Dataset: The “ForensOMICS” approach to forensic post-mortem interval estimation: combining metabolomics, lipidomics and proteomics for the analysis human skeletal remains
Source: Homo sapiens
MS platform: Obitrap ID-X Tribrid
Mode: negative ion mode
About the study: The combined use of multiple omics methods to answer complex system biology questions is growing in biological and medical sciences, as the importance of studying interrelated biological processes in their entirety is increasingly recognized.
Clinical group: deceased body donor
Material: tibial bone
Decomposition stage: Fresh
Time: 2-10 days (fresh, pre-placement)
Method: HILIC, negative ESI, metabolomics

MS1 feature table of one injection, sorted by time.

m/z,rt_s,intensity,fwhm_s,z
433.167,101,6.3e4,4,-
445.205,101,6.1e4,6,-
617.286,101,5.8e4,7,-
465.246,101,5.8e4,8,-
362.130,101,5.6e4,4,-
402.161,101,5.3e4,4,-
711.365,101,5.3e4,4,-
560.264,101,5.2e4,2,-
458.224,101,5.1e4,8,-
409.221,101,5.1e4,14,-
354.029,101,5.0e4,6,-
378.189,101,4.7e4,4,-
384.224,101,4.7e4,10,-
555.238,101,4.6e4,5,-
397.171,101,4.5e4,9,-
490.207,101,4.3e4,5,-
388.146,101,4.3e4,4,-
408.186,101,4.2e4,12,-
356.192,101,4.2e4,9,-
450.233,101,4.1e4,8,-
416.177,101,3.6e4,4,-
638.319,101,3.4e4,9,-
397.187,101,3.1e4,6,-
803.067,102,9.5e4,5,-
525.266,102,9.1e4,9,-
424.218,102,9.1e4,11,-
424.964,102,8.6e4,4,-
376.182,102,7.7e4,4,-
447.183,102,7.6e4,4,-
418.184,102,7.6e4,4,-
569.291,102,7.5e4,6,-
352.219,102,7.5e4,6,-
473.199,102,7.2e4,4,-
468.968,102,6.9e4,4,-
456.970,102,6.9e4,3,-
383.192,102,6.9e4,12,-
357.205,102,6.6e4,6,-
390.198,102,6.5e4,4,-
362.167,102,6.5e4,4,-
544.272,102,6.2e4,5,-
594.286,102,6.2e4,6,-
529.262,102,6.1e4,7,-
489.230,102,6.0e4,5,-
459.220,102,6.0e4,6,-
367.160,102,5.9e4,10,-
670.101,102,5.8e4,3,-
442.991,102,5.7e4,4,-
457.241,102,5.4e4,4,-
447.221,102,5.1e4,8,-
624.333,102,5.1e4,3,-
451.196,102,4.6e4,8,-
411.186,102,4.4e4,7,-
407.190,102,4.4e4,6,-
448.218,102,4.2e4,8,-
584.302,102,4.2e4,7,-
453.245,102,4.1e4,11,-
367.085,102,3.6e4,6,-
503.245,102,3.5e4,4,-
453.174,102,3.5e4,4,-
594.323,102,3.5e4,7,-
663.345,102,3.5e4,8,-
427.180,102,3.5e4,7,-
642.343,102,3.1e4,5,-
392.974,102,1.2e5,4,-
506.987,102,9.8e4,4,-
433.204,102,7.9e4,5,-
461.199,102,7.8e4,5,-
401.238,102,7.5e4,11,-
518.989,102,7.4e4,3,-
539.281,102,7.1e4,8,-
515.282,102,6.4e4,8,-
530.987,102,5.8e4,4,-
374.219,102,5.8e4,3,-
487.148,102,5.6e4,6,-
363.179,102,5.1e4,9,-
462.211,102,4.8e4,5,-
614.290,102,4.7e4,4,-
489.267,102,4.6e4,9,-
504.242,102,4.4e4,4,-
466.228,102,4.1e4,5,-
598.283,102,3.6e4,4,-
664.063,103,1.3e5,5,1
399.186,103,5.6e4,9,-
388.182,103,4.5e4,7,-
665.360,103,3.8e4,3,-
522.982,104,8.0e4,5,-
449.272,104,7.6e4,6,-
379.227,104,7.2e4,5,-
468.244,104,6.7e4,5,-
472.239,104,6.1e4,7,-
422.202,104,6.0e4,11,-
484.239,104,5.8e4,6,-
804.070,104,3.5e4,4,-
361.237,104,1.3e5,11,-
475.269,104,1.2e5,5,1
519.277,104,1.2e5,5,-
410.202,104,1.1e5,11,-
535.018,104,9.2e4,6,-
442.229,104,8.7e4,9,-
518.280,104,8.5e4,4,-
454.229,104,8.2e4,8,-
508.268,104,7.5e4,4,-
553.296,104,6.6e4,7,-
474.273,104,6.5e4,6,-
397.207,104,6.1e4,8,-
441.195,104,4.3e4,4,-
416.111,104,4.0e4,4,-
369.262,104,3.6e4,7,-
405.210,104,3.0e4,7,-
522.283,105,1.3e5,4,1
369.176,105,1.2e5,6,-
536.299,105,1.1e5,4,1
506.289,105,1.1e5,4,1
359.192,105,9.4e4,5,-
353.181,105,7.6e4,9,-
593.357,105,7.0e4,4,-
611.309,105,6.4e4,10,-
568.306,105,6.2e4,6,-
579.341,105,6.1e4,5,-
541.298,105,5.7e4,5,-
458.260,105,5.7e4,7,-
396.223,105,5.7e4,9,-
607.371,105,5.4e4,2,-
529.301,105,5.1e4,14,-
361.150,105,5.0e4,6,-
400.218,105,5.0e4,5,-
593.320,105,4.9e4,4,-
508.304,105,4.9e4,4,-
717.481,105,4.8e4,4,-
635.366,105,4.6e4,4,-
387.187,105,4.5e4,9,-
555.312,105,4.5e4,8,-
489.321,105,4.5e4,5,-
414.233,105,4.2e4,10,-
380.191,105,4.1e4,11,-
473.169,105,3.9e4,6,-
366.176,105,3.9e4,3,-
481.277,105,3.8e4,8,-
683.370,105,3.6e4,7,-
497.332,105,3.6e4,11,-
386.202,105,3.2e4,7,-
416.249,105,3.1e4,4,-
429.197,105,2.9e4,6,-
387.273,105,1.2e5,5,-
412.218,105,1.0e5,9,-
371.192,105,9.7e4,6,-
470.260,105,9.5e4,6,-
550.314,105,8.9e4,5,1
472.275,105,8.3e4,4,-
384.248,105,8.3e4,7,-
509.271,105,8.0e4,14,-
607.335,105,7.2e4,4,-
370.207,105,7.1e4,8,-
428.213,105,7.1e4,8,-
440.249,105,6.8e4,9,-
385.207,105,6.5e4,11,-
399.222,105,6.1e4,11,-
413.201,105,5.7e4,8,-
444.244,105,5.5e4,9,-
521.271,105,5.4e4,8,-
604.397,105,5.3e4,5,-
498.255,105,5.3e4,7,-
961.202,105,5.3e4,6,-
511.287,105,5.1e4,9,-
407.205,105,4.9e4,7,-
548.298,105,4.7e4,4,-
486.255,105,4.6e4,7,-
612.951,105,4.5e4,5,-
388.170,105,4.4e4,5,-
498.225,105,4.3e4,6,-
649.380,105,4.3e4,8,-
427.217,105,4.3e4,10,-
551.281,105,4.2e4,8,-
410.239,105,4.1e4,6,-
571.308,105,4.0e4,7,-
394.207,105,3.8e4,4,-
539.318,105,3.7e4,7,-
429.211,105,3.5e4,5,-
464.250,105,3.4e4,4,-
522.319,105,3.2e4,5,-
565.296,105,3.2e4,2,-
355.197,106,1.4e5,8,-
463.325,106,1.3e5,11,-
426.233,106,1.3e5,8,1
497.271,106,1.1e5,11,-
420.281,106,1.1e5,8,-
369.212,106,1.0e5,8,-
973.071,106,9.3e4,9,-
373.207,106,9.0e4,4,-
367.197,106,6.6e4,9,-
430.265,106,6.1e4,4,-
456.244,106,6.1e4,11,-
398.239,106,6.1e4,8,-
401.202,106,5.9e4,8,-
520.304,106,5.7e4,8,-
412.254,106,5.6e4,5,-
430.229,106,5.4e4,10,-
452.249,106,5.3e4,9,-
742.057,106,4.8e4,11,-
469.276,106,4.5e4,4,-
482.260,106,4.4e4,6,-
975.073,106,4.3e4,3,-
758.043,106,4.2e4,4,-
605.355,106,4.1e4,4,-
585.323,106,4.0e4,5,-
495.292,106,3.7e4,5,-
403.195,106,3.5e4,5,-
724.870,106,3.3e4,3,-
426.270,106,3.2e4,7,-
375.162,106,3.2e4,13,-
459.243,106,3.0e4,6,-
588.895,107,1.2e5,7,-
621.351,107,4.9e4,5,-
424.254,107,4.2e4,5,-
387.234,107,3.3e4,7,-
501.267,107,3.3e4,7,-
398.275,107,3.3e4,8,-
536.335,107,3.1e4,4,-
545.233,107,3.0e4,6,-
413.238,107,7.7e4,5,-
437.215,107,5.7e4,15,-
395.191,107,4.7e4,5,-
441.233,107,4.7e4,9,-
377.193,107,4.0e4,7,-
678.810,107,3.9e4,7,-
557.328,107,3.6e4,3,-
409.207,107,3.6e4,8,-
357.213,107,3.4e4,3,-
375.272,108,8.1e4,9,-
740.843,108,8.0e4,7,-
369.249,108,7.2e4,8,-
383.228,108,7.2e4,7,-
415.217,108,7.1e4,10,-
501.113,108,7.0e4,7,-
656.883,108,7.0e4,4,-
493.317,108,6.7e4,9,-
444.281,108,6.6e4,8,-
429.233,108,6.3e4,8,-
635.403,108,6.3e4,4,-
381.212,108,6.1e4,10,-
564.330,108,6.0e4,6,-
390.890,108,6.0e4,9,-
530.865,108,5.9e4,7,-
569.100,108,5.9e4,5,-
395.228,108,5.8e4,9,-
485.082,108,5.7e4,7,-
371.228,108,5.5e4,7,-
442.265,108,5.2e4,8,-
565.331,108,5.2e4,10,-
367.233,108,4.9e4,7,-
610.824,108,4.8e4,10,-
527.318,108,4.7e4,10,-
435.200,108,4.5e4,12,-
583.344,108,4.3e4,8,-
425.238,108,4.2e4,6,-
459.259,108,4.1e4,7,-
484.275,108,3.9e4,8,-
458.878,108,3.9e4,12,-
582.319,108,3.8e4,5,-
528.301,108,2.9e4,9,-
402.905,108,2.9e4,7,-
396.259,108,2.9e4,4,-
415.254,108,1.0e5,7,-
741.054,108,9.8e4,9,-
433.126,108,9.5e4,7,-
427.254,108,7.7e4,7,-
388.218,108,7.4e4,8,-
500.307,108,6.7e4,8,-
454.265,108,6.3e4,7,-
552.311,108,5.9e4,7,-
974.074,108,5.7e4,10,-
443.249,108,5.3e4,7,-
395.278,108,5.1e4,9,-
539.356,108,4.7e4,11,-
626.799,108,4.6e4,6,-
417.096,108,4.5e4,5,-
498.291,108,4.5e4,9,-
662.947,108,3.9e4,7,-
480.244,108,3.8e4,9,-
391.196,108,3.3e4,7,-
607.405,108,3.1e4,5,-
672.856,109,1.4e5,7,-
531.102,109,1.3e5,7,-
559.022,109,1.0e5,8,-
772.791,109,8.6e4,8,-
397.243,109,8.2e4,8,-
566.963,109,7.9e4,23,-
381.112,109,7.5e4,6,-
622.841,109,5.9e4,4,2
415.136,109,5.8e4,5,-
486.867,109,5.7e4,7,-
467.264,109,4.9e4,5,-
610.355,109,4.9e4,9,-
363.123,109,4.8e4,6,-
808.830,109,4.7e4,8,-
803.052,109,4.7e4,4,-
449.100,109,4.7e4,7,-
462.328,109,4.3e4,6,-
613.355,109,4.2e4,5,-
596.337,109,4.1e4,4,-
489.212,109,3.9e4,6,-
419.205,109,3.8e4,9,-
413.215,109,3.4e4,7,-
483.124,109,3.4e4,5,-
397.280,109,3.3e4,6,-
373.244,109,3.1e4,7,-
577.321,109,3.1e4,6,-
377.181,109,3.1e4,7,-
448.200,109,3.0e4,3,-
954.981,109,3.0e4,7,-
401.120,110,9.4e4,7,-
599.090,110,8.3e4,7,-
385.243,110,6.3e4,7,-
824.804,110,5.9e4,8,-
515.181,110,3.5e4,11,-
751.037,110,3.5e4,5,-
598.333,110,3.4e4,9,-
523.187,110,3.1e4,6,-
363.233,110,1.2e5,9,1
583.116,110,8.7e4,6,-
756.817,110,8.6e4,8,-
485.276,110,5.6e4,11,-
735.064,110,5.3e4,5,-
651.103,110,5.2e4,6,-
558.812,110,4.9e4,7,-
499.235,110,4.8e4,8,-
413.157,110,4.5e4,6,-
431.114,110,4.2e4,6,-
598.852,110,4.2e4,6,-
585.360,110,3.8e4,7,-
517.087,110,3.8e4,5,-
581.328,110,3.6e4,5,-
463.169,110,3.5e4,6,-
908.764,110,3.4e4,7,-
531.156,110,3.4e4,4,-
464.328,110,3.2e4,11,-
429.247,110,3.1e4,10,-
694.785,110,2.9e4,9,-
440.995,111,1.4e5,6,-
500.842,111,1.4e5,8,-
397.224,111,1.1e5,9,1
432.855,111,9.7e4,6,-
431.200,111,9.5e4,9,1
387.259,111,7.4e4,6,-
443.285,111,7.2e4,7,-
472.312,111,6.8e4,6,-
643.441,111,6.3e4,6,-
840.778,111,5.9e4,9,-
683.051,111,5.7e4,5,-
422.837,111,5.7e4,5,-
403.208,111,5.4e4,6,-
490.825,111,5.3e4,8,-
554.854,111,4.9e4,7,-
720.778,111,4.8e4,9,-
615.064,111,4.6e4,5,-
361.198,111,4.4e4,11,-
395.181,111,4.2e4,6,-
362.239,111,4.0e4,11,-
441.269,111,4.0e4,6,-
470.894,111,4.0e4,7,-
578.307,111,4.0e4,8,-
723.540,111,3.8e4,15,-
354.850,111,3.8e4,6,-
516.816,111,3.7e4,6,-
470.296,111,3.6e4,7,-
457.264,111,3.6e4,6,-
502.841,111,3.5e4,8,-
856.751,111,3.5e4,8,-
498.225,111,3.4e4,2,-
395.151,111,3.0e4,6,-
387.213,111,1.4e5,13,-
636.817,111,1.3e5,9,-
688.830,111,1.3e5,8,-
373.043,111,1.2e5,12,-
487.001,111,1.2e5,6,-
363.252,111,8.7e4,12,-
447.195,111,8.0e4,6,-
535.364,111,7.5e4,12,-
447.174,111,5.9e4,8,-
394.890,111,5.5e4,6,-
788.765,111,5.5e4,6,-
584.803,111,4.8e4,6,-
515.162,111,4.5e4,8,-
499.188,111,4.3e4,12,-
358.991,111,3.6e4,9,-
553.858,111,3.6e4,4,-
377.002,111,3.4e4,9,-
570.828,111,3.3e4,8,-
425.274,111,3.0e4,7,-
471.175,111,2.9e4,10,-
855.029,112,1.4e5,9,1
704.804,112,1.2e5,8,-
580.323,112,8.7e4,9,-
406.864,112,6.8e4,9,-
474.851,112,6.7e4,9,-
462.878,112,5.6e4,8,-
652.790,112,5.4e4,9,-
480.279,112,4.6e4,9,-
403.187,112,4.4e4,4,-
666.840,112,3.7e4,5,-
